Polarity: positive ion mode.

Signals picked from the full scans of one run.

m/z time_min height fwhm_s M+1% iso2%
997.846 17.61 5.7e1 7 - -
1042.902 17.61 4.4e1 4 - -
415.301 17.62 1.1e2 12 - -
446.330 17.62 8.7e1 8 - -
708.518 17.62 7.5e1 4 - -
744.583 17.62 7.5e1 5 - -
523.389 17.62 6.3e1 6 - -
1023.867 17.62 5.4e1 4 - -
413.275 17.62 4.9e1 3 - -
639.535 17.64 1.6e2 13 - -
659.555 17.64 1.5e2 6 - -
417.310 17.64 1.2e2 3 - -
696.599 17.64 1.1e2 6 - -
500.405 17.64 1.0e2 4 - -
716.569 17.64 8.6e1 3 - -
754.644 17.64 7.7e1 7 - -
456.426 17.64 5.8e1 10 - -
626.547 17.65 1.7e2 5 - -
530.439 17.65 1.7e2 15 - -
540.441 17.65 1.4e2 11 - -
466.413 17.65 1.4e2 10 - -
717.574 17.65 1.0e2 3 - -
760.220 17.65 7.8e1 5 - -
760.586 17.65 6.0e1 6 - -
705.541 17.66 1.3e2 12 - -
462.385 17.66 1.2e2 44 - -
715.598 17.66 1.0e2 9 - -
408.348 17.66 8.6e1 13 - -
666.674 17.66 8.4e1 11 - -
422.353 17.66 7.3e1 5 - -
759.601 17.66 6.0e1 4 - -
1084.947 17.66 4.7e1 4 - -
684.579 17.66 1.5e2 9 - -
790.246 17.66 1.2e2 4 - -
683.556 17.66 1.1e2 5 - -
713.591 17.66 1.0e2 8 - -
747.576 17.66 8.1e1 4 - -
542.433 17.67 1.7e2 3 - -
648.620 17.67 1.6e2 9 - -
625.528 17.67 1.5e2 5 - -
